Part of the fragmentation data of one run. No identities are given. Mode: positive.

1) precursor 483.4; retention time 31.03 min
483.5 35 | 474.7 15 | 471.2 20 | 465.5 67 | 464.7 26 | 452.6 14 | 451.5 39 | 450.9 36 | 424.3 14 | 423.4 22 |
415.2 70 | 411.6 35 | 407.2 18 | 343.2 70 | 329.2 100 | 323.9 20 | 287.1 16 | 253.2 28

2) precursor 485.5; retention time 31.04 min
485.5 17 | 468.5 31 | 467.4 27 | 453.5 100 | 447.5 16 | 443.4 23 | 417.1 33 | 415.3 19 | 410.1 16 | 365.7 18 |
359.3 19 | 345.3 16 | 340.8 29 | 329.1 63 | 255.2 18 | 239.4 27 | 235.0 23 | 189.1 16

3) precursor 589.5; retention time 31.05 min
589.5 86 | 579.8 46 | 579.1 32 | 575.1 97 | 571.5 69 | 557.6 56 | 531.6 26 | 520.9 38 | 499.9 23 | 498.4 22 |
469.5 29 | 463.4 35 | 453.1 100 | 447.5 30 | 413.1 22 | 347.6 23 | 327.1 53 | 325.4 24

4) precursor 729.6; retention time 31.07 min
729.8 66 | 713.6 20 | 711.7 100 | 710.8 24 | 697.7 80 | 695.5 36 | 689.9 21 | 671.9 32 | 670.9 27 | 669.9 43 |
668.9 22 | 641.6 34 | 613.7 35 | 592.9 40 | 556.5 24 | 535.6 27 | 486.9 21 | 391.2 31

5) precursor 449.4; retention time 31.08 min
433.3 41 | 431.4 45 | 417.4 63 | 411.4 14 | 391.2 56 | 389.5 36 | 387.7 10 | 381.2 100 | 365.4 42 | 361.5 16 |
346.4 12 | 344.7 13 | 337.4 68 | 313.1 13 | 309.1 12 | 308.3 21 | 263.4 11 | 207.0 16

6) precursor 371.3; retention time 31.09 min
355.0 48 | 353.4 10 | 341.2 3 | 339.4 26 | 338.2 10 | 329.3 14 | 328.6 3 | 325.6 4 | 325.0 4 | 313.2 3 |
310.5 14 | 309.3 3 | 303.5 3 | 283.0 6 | 268.3 100 | 241.2 3 | 234.9 8 | 213.2 3

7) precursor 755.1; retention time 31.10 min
746.1 10 | 738.2 23 | 726.0 13 | 723.8 17 | 722.6 10 | 697.9 100 | 696.8 10 | 687.0 32 | 686.0 12 | 633.8 10 |
619.0 12 | 618.2 9 | 597.7 11 | 587.7 10 | 551.3 14 | 483.5 9 | 481.1 11 | 311.3 20

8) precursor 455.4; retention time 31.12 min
445.9 3 | 439.4 5 | 437.5 6 | 436.5 5 | 423.4 100 | 395.1 4 | 387.2 26 | 381.3 3 | 373.3 3 | 351.4 2 |
343.3 3 | 329.3 76 | 323.2 3 | 315.2 32 | 279.3 3 | 267.2 6 | 265.2 3 | 170.8 9

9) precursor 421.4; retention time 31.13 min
421.3 7 | 405.2 7 | 403.0 28 | 389.4 25 | 388.7 11 | 363.5 21 | 362.7 15 | 361.4 14 | 360.1 6 | 352.9 100 |
341.2 8 | 333.4 8 | 321.2 7 | 318.3 11 | 306.0 8 | 227.1 13 | 219.4 7 | 216.9 11

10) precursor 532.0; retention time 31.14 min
531.6 100 | 522.7 23 | 515.7 16 | 514.3 19 | 513.5 47 | 511.1 13 | 499.5 35 | 495.6 15 | 485.6 26 | 483.3 18 |
473.4 22 | 463.4 28 | 451.4 21 | 412.5 20 | 411.4 29 | 403.5 12 | 395.0 16 | 385.2 14

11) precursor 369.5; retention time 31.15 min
369.5 8 | 352.4 2 | 351.5 5 | 338.3 6 | 337.2 54 | 327.1 3 | 324.5 10 | 311.2 3 | 309.4 3 | 301.2 100 |
298.3 3 | 295.3 3 | 285.3 3 | 281.1 3 | 232.9 5 | 215.2 4

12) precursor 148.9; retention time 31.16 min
149.0 82 | 130.0 2 | 121.0 100 | 120.0 5 | 118.9 15 | 116.9 31 | 115.7 2 | 107.1 59 | 105.0 9 | 103.0 4 |
93.0 24 | 80.7 17 | 78.7 2 | 76.6 4 | 74.0 8 | 70.9 2 | 68.9 6 | 65.0 3

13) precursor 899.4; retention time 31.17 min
881.9 59 | 880.9 82 | 867.9 34 | 867.0 29 | 854.8 48 | 844.0 18 | 842.0 87 | 840.9 100 | 840.0 78 | 838.7 83 |
825.9 26 | 810.8 36 | 806.9 25 | 792.0 18 | 762.6 45 | 746.9 18 | 669.2 28 | 613.8 24

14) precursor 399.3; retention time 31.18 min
381.3 31 | 380.7 10 | 367.3 42 | 366.3 5 | 363.4 5 | 353.6 5 | 338.9 5 | 331.5 4 | 330.8 7 | 325.2 9 |
311.3 7 | 300.3 7 | 299.3 6 | 296.3 100 | 287.3 8 | 255.0 4 | 245.3 5 | 197.0 5

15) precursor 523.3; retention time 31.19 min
523.6 52 | 514.6 7 | 505.5 12 | 504.5 10 | 491.4 28 | 477.3 15 | 473.0 8 | 465.5 9 | 463.3 18 | 455.2 100 |
447.5 10 | 435.3 7 | 387.1 7 | 299.5 16 | 298.5 74 | 271.3 14 | 270.3 46 | 261.9 6

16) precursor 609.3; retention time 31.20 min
609.6 36 | 592.5 20 | 591.3 47 | 578.6 12 | 577.7 35 | 576.6 16 | 573.3 9 | 563.7 16 | 546.5 10 | 541.0 48 |
521.7 12 | 473.0 100 | 429.6 10 | 389.9 23 | 373.3 8 | 301.5 24 | 300.8 11 | 253.0 9

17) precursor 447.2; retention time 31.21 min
430.6 9 | 429.4 12 | 415.3 13 | 389.3 6 | 378.9 65 | 378.3 11 | 363.3 100 | 343.2 6 | 310.9 10 | 307.1 68 |
288.9 47 | 288.1 14 | 279.1 25 | 243.0 8 | 167.0 15 | 149.0 43 | 141.0 25 | 140.4 11

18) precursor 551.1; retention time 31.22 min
550.8 100 | 519.5 19 | 491.5 9 | 490.7 6 | 483.1 13 | 482.4 16 | 477.5 7 | 451.1 9 | 439.4 6 | 435.2 5 |
414.7 9 | 378.0 6 | 299.4 8 | 298.4 48 | 289.6 5 | 280.8 7 | 278.4 6 | 233.2 6

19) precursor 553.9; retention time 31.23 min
537.1 14 | 535.6 20 | 521.4 36 | 518.5 17 | 510.7 9 | 494.4 23 | 493.3 43 | 485.3 11 | 451.6 12 | 427.5 13 |
423.1 10 | 386.4 14 | 331.1 9 | 314.1 24 | 313.2 100 | 297.4 12 | 294.7 19 | 292.9 9

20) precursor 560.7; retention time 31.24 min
560.6 34 | 551.2 28 | 528.5 22 | 525.6 32 | 503.4 20 | 498.3 20 | 493.0 100 | 434.3 25 | 425.1 51 | 417.1 19 |
377.1 29 | 373.4 21 | 364.3 26 | 361.3 21 | 357.9 19 | 346.4 28 | 299.2 42 | 269.4 20

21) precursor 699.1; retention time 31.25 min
689.8 72 | 681.8 43 | 676.5 35 | 667.8 49 | 666.2 37 | 655.2 43 | 641.8 100 | 631.0 51 | 601.5 37 | 563.6 51 |
562.9 100 | 542.4 50 | 475.6 39 | 465.5 37 | 446.6 70 | 414.4 81 | 312.2 45 | 309.3 39

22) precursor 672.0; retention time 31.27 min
656.9 39 | 655.4 8 | 653.6 15 | 640.6 21 | 639.6 100 | 614.6 16 | 613.6 34 | 611.9 13 | 608.3 9 | 604.4 15 |
603.1 33 | 559.7 7 | 535.2 14 | 507.4 14 | 503.6 10 | 411.7 7 | 397.4 11 | 318.4 18

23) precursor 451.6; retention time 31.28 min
451.5 80 | 434.5 8 | 433.4 25 | 423.4 9 | 419.2 37 | 394.4 18 | 393.3 28 | 383.3 29 | 301.2 10 | 279.2 8 |
255.2 80 | 241.0 13 | 237.2 100 | 227.1 26 | 219.2 40 | 199.1 9 | 191.1 24 | 163.0 10

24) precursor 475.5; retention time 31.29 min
475.5 71 | 463.2 9 | 458.6 12 | 457.3 13 | 443.3 45 | 442.3 25 | 431.3 12 | 429.3 8 | 417.3 30 | 407.1 100 |
387.3 11 | 375.5 9 | 343.3 10 | 331.4 23 | 329.2 14 | 321.1 12 | 271.0 19 | 207.0 25

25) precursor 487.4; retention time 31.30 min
487.5 13 | 478.6 6 | 477.8 11 | 472.8 12 | 469.5 30 | 468.4 15 | 455.4 100 | 454.4 24 | 418.8 24 | 412.5 12 |
399.4 15 | 375.1 6 | 367.4 11 | 350.9 19 | 331.3 9 | 330.3 14 | 329.6 10 | 200.9 9

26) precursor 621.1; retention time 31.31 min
612.2 24 | 604.9 61 | 603.7 51 | 602.5 100 | 563.4 38 | 553.0 54 | 552.0 20 | 540.5 51 | 533.5 50 | 517.4 24 |
500.4 70 | 499.5 53 | 496.9 63 | 495.3 30 | 449.5 77 | 434.7 26 | 412.2 22 | 197.1 20

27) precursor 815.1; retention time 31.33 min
815.3 50 | 814.7 100 | 808.8 3 | 797.0 5 | 789.1 3 | 783.0 2 | 768.1 2 | 758.0 8 | 756.7 14 | 755.8 3 |
754.9 6 | 754.3 3 | 746.9 4 | 740.9 4 | 736.6 2 | 729.6 3 | 698.9 4 | 559.6 2

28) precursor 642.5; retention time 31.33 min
642.6 100 | 624.6 36 | 623.7 27 | 611.4 45 | 610.1 80 | 574.4 37 | 570.7 23 | 439.2 23 | 407.1 69 | 406.1 25 |
397.3 30 | 389.4 25 | 388.4 48 | 387.5 28 | 370.3 20 | 349.5 20 | 335.4 23 | 309.4 20

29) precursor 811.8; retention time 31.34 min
812.0 11 | 801.8 14 | 793.8 57 | 779.9 23 | 766.1 11 | 765.2 10 | 755.7 11 | 754.8 10 | 753.9 100 | 752.0 32 |
743.1 28 | 727.0 15 | 723.7 9 | 684.0 9 | 674.9 15 | 672.1 9 | 671.4 12 | 270.5 9

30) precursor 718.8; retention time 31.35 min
699.9 2 | 693.7 12 | 689.6 3 | 680.8 8 | 650.4 5 | 639.8 3 | 593.1 3 | 583.0 3 | 582.0 3 | 498.6 2 |
435.4 4 | 434.3 9 | 413.5 18 | 412.5 100 | 312.5 4 | 311.3 11 | 221.1 2

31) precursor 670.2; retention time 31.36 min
651.7 36 | 638.6 14 | 637.6 32 | 614.0 33 | 612.8 11 | 602.1 14 | 601.1 100 | 573.7 10 | 533.1 37 | 519.9 10 |
494.4 21 | 493.5 21 | 467.3 18 | 465.2 24 | 441.4 10 | 312.6 10 | 311.4 25 | 309.8 13

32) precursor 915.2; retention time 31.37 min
898.2 34 | 896.9 82 | 857.0 29 | 854.9 100 | 853.4 17 | 847.0 33 | 840.8 22 | 828.6 15 | 826.9 14 | 814.9 22 |
812.9 19 | 798.9 38 | 789.0 16 | 778.8 21 | 727.0 38 | 469.5 24 | 468.6 20 | 467.4 17

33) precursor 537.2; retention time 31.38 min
527.8 3 | 519.8 3 | 518.6 5 | 505.6 2 | 504.5 3 | 479.2 4 | 476.5 2 | 469.4 100 | 365.1 2 | 355.5 2 |
353.2 2 | 350.5 2 | 299.3 6 | 282.4 18 | 281.4 41

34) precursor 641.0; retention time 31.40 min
641.3 64 | 622.3 25 | 608.6 34 | 597.7 20 | 581.9 26 | 573.0 100 | 554.4 18 | 547.3 18 | 504.8 22 | 437.4 20 |
406.2 34 | 405.1 21 | 388.4 55 | 387.5 39 | 385.4 20 | 355.4 33 | 311.0 32 | 283.2 48

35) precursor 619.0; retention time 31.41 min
618.9 21 | 610.0 11 | 608.9 18 | 601.6 19 | 600.8 25 | 598.3 9 | 575.5 23 | 560.5 12 | 559.7 9 | 552.3 12 |
550.9 39 | 545.6 14 | 534.5 42 | 499.5 100 | 481.7 16 | 393.4 10 | 243.3 9 | 181.1 9

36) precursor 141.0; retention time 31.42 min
141.2 5 | 126.0 9 | 124.7 24 | 123.0 100 | 110.8 26 | 110.1 5 | 108.8 19 | 100.7 20 | 99.1 44 | 96.8 11 |
94.8 26 | 87.8 6 | 81.1 40

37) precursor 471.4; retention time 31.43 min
405.0 2 | 387.5 2 | 331.2 14 | 330.2 100 | 329.2 56 | 172.0 4 | 170.9 7

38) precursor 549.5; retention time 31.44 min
531.5 19 | 517.7 19 | 516.2 12 | 503.3 21 | 489.6 17 | 482.1 13 | 481.0 80 | 436.8 14 | 433.1 21 | 419.2 13 |
413.7 12 | 413.0 12 | 409.3 36 | 301.3 13 | 298.4 100 | 295.3 80 | 293.8 14 | 277.2 71

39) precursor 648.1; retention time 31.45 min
630.5 12 | 629.6 100 | 617.1 25 | 615.8 25 | 614.9 10 | 587.5 21 | 578.8 18 | 565.9 15 | 559.6 10 | 518.1 16 |
494.0 9 | 471.3 9 | 391.5 17 | 355.6 10 | 335.3 27 | 334.2 10 | 293.2 9 | 261.2 14

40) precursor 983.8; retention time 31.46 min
966.0 33 | 965.0 100 | 951.4 16 | 940.3 51 | 927.2 17 | 926.1 38 | 925.3 39 | 924.0 59 | 923.0 53 | 922.0 33 |
914.9 33 | 910.0 19 | 895.8 17 | 894.9 33 | 884.1 18 | 881.9 26 | 847.2 16 | 707.5 23

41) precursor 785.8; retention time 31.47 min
785.8 74 | 770.3 19 | 767.7 26 | 757.1 14 | 753.5 32 | 752.0 31 | 728.0 35 | 727.0 45 | 725.9 100 | 716.9 16 |
700.5 26 | 669.9 14 | 649.1 30 | 645.8 14 | 604.5 15 | 534.3 17 | 533.5 21 | 532.6 21

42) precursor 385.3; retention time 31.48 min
385.3 22 | 367.4 24 | 366.3 15 | 353.3 100 | 328.3 7 | 325.2 19 | 324.4 48 | 323.6 30 | 321.1 9 | 317.2 16 |
311.4 8 | 284.6 8 | 282.4 8 | 268.5 10 | 213.0 7 | 203.4 15 | 145.7 7 | 137.2 11

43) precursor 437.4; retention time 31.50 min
437.3 26 | 405.3 100 | 369.1 41 | 353.2 2 | 349.3 2 | 301.1 18

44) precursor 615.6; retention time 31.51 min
615.6 6 | 597.7 8 | 584.7 9 | 583.5 88 | 547.4 6 | 546.7 4 | 532.5 16 | 531.5 100 | 478.9 7 | 469.7 11 |
403.1 6 | 401.5 4 | 363.3 56 | 280.2 5 | 279.1 21 | 263.1 9 | 194.9 8 | 178.9 60

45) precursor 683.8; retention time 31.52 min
683.5 87 | 667.1 15 | 666.0 50 | 660.9 15 | 651.5 34 | 616.0 24 | 615.0 100 | 598.5 29 | 597.4 17 | 592.6 16 |
547.0 57 | 507.4 31 | 441.5 21 | 437.2 28 | 435.6 19 | 419.4 40 | 387.4 15 | 346.4 16

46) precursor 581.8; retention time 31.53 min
565.3 13 | 563.7 23 | 558.2 32 | 550.6 29 | 549.5 60 | 521.5 48 | 513.1 40 | 455.4 32 | 454.5 13 | 444.7 35 |
420.9 16 | 391.9 18 | 327.2 18 | 314.7 19 | 297.2 100 | 241.2 85 | 209.1 39 | 188.0 20

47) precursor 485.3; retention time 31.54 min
467.5 33 | 453.4 53 | 452.3 14 | 448.3 14 | 427.3 15 | 425.4 15 | 417.1 12 | 411.6 15 | 393.2 15 | 345.2 26 |
344.2 18 | 343.2 13 | 331.2 17 | 330.4 44 | 329.3 100 | 327.2 18 | 189.1 9 | 170.8 15

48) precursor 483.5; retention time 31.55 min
483.4 6 | 452.5 4 | 451.5 14 | 443.7 4 | 433.5 4 | 425.1 15 | 423.4 11 | 415.1 41 | 344.4 4 | 343.3 85 |
330.2 9 | 329.3 100 | 295.1 8 | 282.2 4 | 279.2 5 | 224.1 4 | 189.0 4 | 171.0 10

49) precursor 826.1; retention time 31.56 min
809.1 6 | 808.2 12 | 807.4 9 | 793.8 7 | 781.9 9 | 779.4 5 | 768.9 27 | 767.9 50 | 763.9 7 | 741.5 6 |
737.7 5 | 725.8 6 | 712.0 8 | 696.0 5 | 669.8 5 | 605.0 6 | 570.6 11 | 569.6 100

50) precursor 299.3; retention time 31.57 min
267.1 27 | 243.3 99 | 229.2 50 | 217.2 45 | 215.2 50 | 203.2 89 | 201.2 33 | 191.1 31 | 189.0 100 | 187.2 58 |
186.2 44 | 177.1 24 | 175.2 55 | 163.1 26 | 160.9 50 | 159.1 23 | 158.2 27 | 149.1 32

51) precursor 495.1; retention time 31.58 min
495.4 76 | 494.7 100 | 463.5 38 | 462.0 20 | 449.3 25 | 448.7 17 | 439.3 32 | 437.4 16 | 435.4 15 | 427.3 48 |
426.2 24 | 359.1 14 | 350.4 27 | 328.1 31 | 327.3 22 | 270.4 64 | 242.5 24 | 230.0 21

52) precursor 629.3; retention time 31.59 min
629.7 34 | 619.8 55 | 611.5 64 | 599.5 23 | 597.7 52 | 596.6 46 | 571.9 59 | 561.1 81 | 543.4 22 | 516.2 39 |
493.2 100 | 481.4 22 | 469.4 36 | 467.8 27 | 363.5 27 | 323.8 22 | 265.0 21 | 261.3 23

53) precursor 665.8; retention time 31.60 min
665.7 44 | 655.2 75 | 648.9 29 | 647.7 88 | 646.8 33 | 637.9 23 | 636.5 51 | 633.4 52 | 629.7 28 | 597.2 100 |
593.6 31 | 545.8 52 | 533.6 21 | 528.9 48 | 378.4 35 | 338.5 24 | 310.3 32 | 279.8 25

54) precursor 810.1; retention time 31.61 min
809.9 100 | 792.3 19 | 774.6 72 | 769.5 19 | 763.5 42 | 753.5 30 | 751.9 41 | 750.0 16 | 748.7 20 | 741.3 45 |
735.6 14 | 734.8 24 | 725.9 15 | 673.5 22 | 661.2 36 | 605.2 17 | 583.5 22 | 502.2 19

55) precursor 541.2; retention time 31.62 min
541.3 75 | 524.2 33 | 523.6 18 | 522.9 100 | 509.4 46 | 508.2 45 | 507.0 21 | 505.3 19 | 497.2 18 | 483.0 22 |
481.3 25 | 473.0 99 | 472.3 29 | 405.0 71 | 397.4 14 | 285.1 26 | 284.1 36 | 283.0 34

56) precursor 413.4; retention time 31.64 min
405.5 4 | 396.3 3 | 395.3 4 | 381.3 27 | 380.3 12 | 353.4 5 | 345.6 4 | 345.0 7 | 329.3 5 | 325.3 3 |
312.3 7 | 311.4 15 | 302.2 6 | 301.2 100 | 254.8 4 | 227.4 4 | 188.9 6 | 171.0 9

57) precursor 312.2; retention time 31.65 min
294.1 25 | 293.2 92 | 282.9 23 | 280.3 100 | 279.3 37 | 275.3 18 | 269.3 33 | 267.9 33 | 265.5 14 | 253.1 29 |
244.1 48 | 241.9 12 | 237.9 11 | 207.1 18 | 184.9 13 | 176.1 18 | 148.0 12 | 142.8 12

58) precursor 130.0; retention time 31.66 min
130.1 29 | 111.8 5 | 111.0 2 | 101.9 7 | 99.7 100 | 97.8 4 | 83.9 5 | 73.9 33 | 57.0 7

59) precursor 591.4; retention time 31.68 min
591.7 24 | 574.3 55 | 573.3 100 | 571.5 68 | 570.1 31 | 559.5 55 | 533.8 31 | 523.5 22 | 522.7 73 | 517.6 28 |
465.5 32 | 463.3 56 | 455.2 69 | 395.6 22 | 335.1 24 | 309.4 41 | 298.4 29 | 281.3 32

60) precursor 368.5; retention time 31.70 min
368.4 100 | 352.5 8 | 350.3 16 | 345.1 18 | 337.3 75 | 336.1 12 | 327.0 10 | 324.2 5 | 323.1 7 | 311.3 12 |
308.4 8 | 307.4 9 | 301.3 28 | 295.4 6 | 279.3 6 | 255.3 5 | 232.9 4 | 228.2 11

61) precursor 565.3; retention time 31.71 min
548.4 18 | 547.5 71 | 533.6 27 | 532.4 36 | 520.8 14 | 504.3 12 | 497.3 20 | 474.5 14 | 437.3 12 | 415.0 12 |
360.9 20 | 327.4 47 | 310.4 47 | 309.4 100 | 299.4 23 | 282.3 48 | 281.4 79 | 188.2 13

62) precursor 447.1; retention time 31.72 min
431.2 8 | 429.9 46 | 415.5 16 | 389.6 12 | 387.4 5 | 378.8 46 | 363.3 82 | 342.2 12 | 311.0 20 | 307.2 25 |
288.9 100 | 288.1 22 | 279.1 30 | 261.2 6 | 255.5 5 | 148.9 21 | 140.9 60 | 140.2 6

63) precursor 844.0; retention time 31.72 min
843.9 100 | 825.9 26 | 825.0 6 | 812.7 6 | 811.9 12 | 808.6 7 | 807.8 8 | 806.3 3 | 796.3 3 | 786.9 4 |
784.9 14 | 783.9 28 | 775.4 4 | 763.9 5 | 758.4 3 | 756.1 9 | 727.9 4 | 711.7 4

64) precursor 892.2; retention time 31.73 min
875.8 100 | 873.9 83 | 859.6 46 | 855.8 77 | 851.7 19 | 850.0 17 | 844.8 38 | 823.3 80 | 766.9 62 | 756.1 25 |
719.9 20 | 715.8 31 | 693.6 27 | 674.5 24 | 637.5 18 | 617.6 26 | 607.6 25 | 561.7 28

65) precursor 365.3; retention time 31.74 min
347.2 33 | 335.3 6 | 333.4 30 | 322.2 9 | 321.4 8 | 307.4 63 | 305.2 35 | 293.3 4 | 277.3 9 | 263.2 10 |
262.3 48 | 243.1 10 | 211.2 5 | 203.0 100 | 193.2 8 | 185.0 45 | 175.3 4 | 126.0 4

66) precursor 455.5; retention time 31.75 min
455.5 11 | 423.2 39 | 409.5 10 | 397.2 20 | 395.3 21 | 393.5 9 | 387.1 66 | 381.4 8 | 380.5 7 | 373.6 11 |
371.2 16 | 358.1 7 | 343.3 21 | 329.3 100 | 327.2 7 | 317.6 14 | 315.3 35 | 137.0 11

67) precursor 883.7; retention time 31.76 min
865.9 39 | 864.8 26 | 828.0 13 | 826.1 41 | 825.0 43 | 823.9 100 | 823.1 27 | 815.6 13 | 800.7 16 | 799.5 13 |
795.5 28 | 783.9 15 | 782.0 10 | 770.1 11 | 767.5 10 | 714.0 10 | 568.6 10 | 395.5 10

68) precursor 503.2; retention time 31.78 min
485.4 100 | 471.4 100 | 470.5 42 | 457.6 17 | 445.5 28 | 442.9 30 | 439.4 15 | 434.7 21 | 415.3 19 | 414.6 14 |
413.1 20 | 412.2 13 | 369.7 15 | 300.0 12 | 298.8 20 | 281.1 66 | 227.0 35 | 221.2 25

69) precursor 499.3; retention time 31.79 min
490.2 15 | 480.8 31 | 467.1 21 | 452.4 11 | 441.2 13 | 439.4 37 | 430.9 100 | 412.9 20 | 397.4 11 | 387.4 13 |
367.0 13 | 363.0 57 | 353.2 11 | 343.2 18 | 329.1 12 | 292.3 18 | 231.6 12 | 227.1 24

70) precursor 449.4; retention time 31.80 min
430.9 10 | 417.3 60 | 391.4 13 | 389.3 23 | 381.0 54 | 377.3 10 | 373.6 10 | 365.4 26 | 364.6 37 | 363.7 11 |
347.0 12 | 345.3 11 | 337.3 100 | 325.3 13 | 312.9 10 | 289.8 13 | 288.8 10 | 149.2 9

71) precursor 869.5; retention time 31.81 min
869.6 27 | 859.7 24 | 855.1 16 | 851.9 66 | 851.0 39 | 844.8 18 | 837.7 58 | 811.9 100 | 810.9 99 | 809.9 79 |
809.2 21 | 801.1 32 | 781.9 22 | 753.9 27 | 751.6 21 | 585.5 55 | 583.6 30 | 570.6 20

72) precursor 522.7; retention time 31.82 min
522.6 100 | 513.5 11 | 504.4 17 | 495.0 10 | 491.4 16 | 490.0 13 | 464.3 9 | 461.2 8 | 455.3 23 | 454.2 17 |
406.2 7 | 387.1 8 | 299.5 12 | 298.3 91 | 271.3 9 | 270.4 75 | 265.2 8 | 210.1 9

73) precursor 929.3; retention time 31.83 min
912.1 21 | 911.0 28 | 898.0 22 | 871.9 19 | 871.0 48 | 870.0 25 | 869.1 100 | 855.0 18 | 840.9 28 | 827.0 21 |
792.8 25 | 751.8 19 | 700.3 18 | 672.7 60 | 671.9 32 | 630.6 79 | 629.5 42 | 335.3 33

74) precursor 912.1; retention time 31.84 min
894.0 59 | 879.8 12 | 854.9 40 | 854.1 100 | 853.4 27 | 851.9 79 | 843.3 16 | 838.6 10 | 838.0 15 | 823.9 22 |
821.6 12 | 812.1 9 | 809.8 12 | 783.2 10 | 781.9 12 | 753.4 10 | 627.5 11 | 623.7 14

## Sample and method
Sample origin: Actaea racemosa
Instrument: LTQ XL
Material: commercial supplement
Study: Analysis of botanicals and botanical supplements by LC-MS/MS-based molecular networking: approaches for annotating plant metabolites and authentication
